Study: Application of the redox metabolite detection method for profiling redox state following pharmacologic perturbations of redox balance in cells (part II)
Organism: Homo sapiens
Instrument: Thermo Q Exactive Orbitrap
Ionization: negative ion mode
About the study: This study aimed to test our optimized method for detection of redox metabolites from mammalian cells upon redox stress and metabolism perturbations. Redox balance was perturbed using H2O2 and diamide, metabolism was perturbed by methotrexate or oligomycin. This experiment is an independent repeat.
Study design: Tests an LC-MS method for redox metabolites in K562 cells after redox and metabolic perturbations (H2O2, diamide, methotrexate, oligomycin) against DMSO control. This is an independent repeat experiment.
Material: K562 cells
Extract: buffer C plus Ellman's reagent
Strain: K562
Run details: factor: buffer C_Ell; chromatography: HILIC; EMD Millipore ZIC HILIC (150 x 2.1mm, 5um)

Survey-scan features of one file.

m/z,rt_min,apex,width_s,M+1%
381.032,6.44,4.3e5,8,-
406.993,6.44,3.9e5,6,-
253.050,6.44,3.5e5,6,-
227.961,6.44,3.4e5,5,-
442.969,6.44,3.3e5,6,-
565.005,6.44,3.0e5,8,-
240.013,6.44,2.8e5,7,-
124.988,6.44,2.8e5,9,-
425.004,6.44,2.8e5,7,10
122.007,6.44,2.7e5,9,-
91.249,6.44,2.6e5,9,-
294.994,6.44,2.0e5,6,-
531.981,6.44,1.9e5,6,-
342.984,6.44,1.9e5,8,-
112.052,6.44,1.8e5,156,-
443.013,6.44,1.7e5,6,-
82.030,6.44,1.7e5,9,-
575.030,6.44,1.4e5,6,-
417.007,6.44,1.1e5,6,-
417.572,6.44,1.0e5,10,-
503.195,6.44,1.0e5,9,-
283.069,6.44,1.0e5,12,-
295.026,6.44,9.9e4,6,-
263.041,6.44,8.5e4,11,-
347.038,6.45,5.4e5,9,20
521.008,6.45,2.9e5,5,-
595.976,6.45,2.9e5,7,-
323.037,6.45,2.6e5,5,-
255.990,6.45,1.3e5,5,-
152.989,6.47,9.6e5,13,-
157.124,6.47,9.4e5,220,-
181.992,6.47,7.8e5,9,-
239.060,6.47,7.4e5,10,-
389.012,6.47,5.1e5,6,20
121.051,6.47,4.3e5,9,-
187.073,6.47,3.9e5,9,-
123.015,6.47,3.6e5,9,-
292.011,6.47,3.3e5,8,-
586.994,6.47,3.0e5,12,13
244.008,6.47,2.7e5,5,-
351.960,6.47,2.7e5,7,-
409.044,6.47,2.5e5,9,-
364.961,6.47,2.2e5,9,-
118.005,6.47,1.7e5,117,-
248.021,6.47,1.7e5,6,-
576.080,6.47,1.7e5,10,40
350.976,6.47,1.5e5,33,-
184.961,6.47,1.5e5,6,-
376.134,6.47,1.4e5,6,-
571.017,6.47,1.3e5,7,-
422.231,6.47,1.2e5,9,-
309.101,6.47,1.1e5,5,-
298.157,6.47,1.1e5,7,-
312.173,6.47,1.0e5,5,-
112.012,6.47,8.6e4,102,-
345.022,6.47,8.1e4,6,-
323.062,6.47,7.1e4,19,-
393.038,6.47,6.7e4,4,-
340.204,6.47,6.5e4,9,-
560.990,6.47,6.5e4,11,-
464.917,6.49,7.9e4,6,-
144.030,6.51,6.7e5,11,-
336.058,6.51,3.5e5,7,13
126.020,6.51,2.9e5,9,-
253.032,6.51,2.9e5,12,-
136.041,6.51,2.7e5,9,-
449.969,6.51,2.3e5,5,-
229.987,6.51,2.2e5,30,-
471.951,6.51,2.0e5,6,-
600.983,6.51,9.7e4,6,-
279.233,6.51,8.8e4,9,-
205.108,6.51,8.8e4,11,-
273.985,6.51,8.3e4,6,-
576.985,6.51,6.8e4,6,-
364.039,6.51,6.4e4,6,-
598.062,6.51,6.0e4,13,-
116.035,6.54,7.5e5,11,-
74.025,6.54,4.5e5,11,-
203.020,6.54,3.7e5,13,-
231.024,6.54,2.5e5,7,-
183.987,6.54,1.9e5,9,-
98.025,6.54,1.7e5,15,-
104.035,6.54,1.6e5,9,-
256.237,6.54,1.3e5,64,-
273.077,6.54,1.2e5,7,-
84.046,6.54,9.2e4,9,-
350.994,6.54,8.7e4,13,-
168.028,6.58,1.4e5,13,-
213.997,6.58,1.0e5,9,-
368.030,6.58,8.5e4,11,-
199.098,6.58,8.0e4,13,-
608.975,6.58,6.1e4,21,-
256.094,6.58,6.0e4,11,-
297.071,6.60,1.9e5,12,11
298.055,6.60,7.1e4,11,-
338.074,6.62,1.0e6,11,17
203.068,6.62,9.7e5,15,8
166.055,6.62,9.2e5,15,-
112.988,6.62,6.0e5,7,-
119.035,6.62,4.1e5,22,-
137.036,6.62,2.6e5,13,-
176.003,6.62,1.6e5,9,-
360.056,6.62,9.4e4,11,-
250.145,6.62,8.9e4,66,-
335.063,6.62,6.7e4,21,-
226.084,6.64,2.3e5,11,12
359.002,6.64,1.7e5,12,-
121.030,6.65,5.8e5,37,-
342.045,6.65,1.7e5,21,13
820.576,6.65,1.1e5,54,54
381.971,6.65,8.7e4,8,-
172.025,6.65,7.7e4,15,-
193.036,6.65,7.4e4,24,-
394.993,6.65,6.7e4,16,-
273.026,6.65,6.1e4,8,-
178.992,6.65,6.0e4,76,-
146.082,6.69,3.3e5,15,-
280.044,6.69,2.3e5,14,4
158.003,6.69,2.2e5,13,-
171.103,6.69,2.1e5,106,-
150.042,6.69,2.0e5,15,-
324.034,6.69,1.8e5,18,-
128.031,6.69,1.6e5,15,-
130.008,6.69,1.2e5,9,-
317.019,6.69,1.0e5,9,-
250.033,6.69,9.7e4,14,-
185.022,6.69,9.5e4,11,-
153.031,6.69,7.5e4,11,-
322.068,6.69,7.1e4,8,-
167.058,6.69,6.3e4,98,-
318.933,6.73,8.9e5,8,6
91.022,6.73,8.5e5,33,-
112.988,6.73,5.4e5,7,-
81.046,6.73,3.1e5,109,-
80.965,6.73,2.6e5,119,-
387.822,6.73,2.1e5,12,10
155.046,6.73,1.6e5,13,-
169.098,6.73,1.5e5,104,-
316.740,6.73,1.5e5,6,-
396.971,6.73,1.5e5,15,-
189.088,6.73,1.3e5,13,-
95.980,6.73,1.1e5,111,-
190.010,6.73,1.1e5,20,-
128.031,6.73,9.1e4,9,-
116.929,6.73,7.2e4,89,-
129.024,6.73,6.8e4,15,-
96.978,6.73,6.2e4,20,-
259.130,6.76,3.8e5,11,14
76.970,6.76,1.9e5,121,-
215.068,6.76,1.1e5,15,-
149.046,6.76,1.1e5,13,-
157.087,6.76,9.5e4,104,-
293.115,6.78,8.1e4,13,-
166.055,6.80,1.1e6,11,-
134.047,6.80,1.3e5,100,-
172.992,6.80,1.1e5,11,-
158.127,6.80,8.9e4,89,-
105.046,6.80,7.7e4,65,-
129.014,6.80,6.8e4,13,-
99.009,6.83,9.9e5,26,-
161.009,6.83,9.6e5,15,5
180.034,6.83,4.7e5,15,-
593.960,6.83,1.9e5,17,-
334.990,6.83,1.1e5,19,-
171.067,6.83,9.7e4,87,-
353.037,6.85,2.2e5,13,11
372.062,6.85,8.2e4,12,-
157.026,6.87,3.3e5,11,-
349.053,6.87,2.1e5,10,14
233.078,6.87,1.2e5,11,-
191.011,6.87,6.5e4,15,-
354.051,6.87,6.3e4,12,-
425.106,6.87,6.0e4,10,-
113.036,6.91,1.4e5,13,-
116.067,6.91,8.9e4,11,-
116.076,6.91,8.5e4,9,-
238.128,6.91,8.1e4,41,-
395.001,6.91,7.9e4,16,-
275.980,6.91,7.3e4,27,-
171.041,6.91,7.0e4,17,-
129.024,6.91,6.9e4,11,-
151.001,6.91,6.1e4,43,-
280.069,6.93,6.9e5,13,12
143.108,6.94,7.6e5,11,-
122.086,6.94,6.6e5,13,-
220.179,6.94,2.7e5,123,-
228.994,6.94,2.2e5,21,-
159.066,6.94,2.1e5,15,-
194.991,6.94,1.7e5,91,-
192.034,6.94,1.5e5,26,-
170.997,6.94,1.4e5,74,-
384.062,6.94,1.1e5,18,-
296.476,6.94,8.0e4,17,-
472.097,6.94,7.2e4,11,-
242.080,6.94,5.9e4,14,-
152.035,6.98,6.3e4,59,-
166.055,7.02,1.0e6,15,-
304.068,7.02,1.7e5,13,16
518.964,7.02,1.0e5,19,-
129.024,7.02,7.3e4,11,-
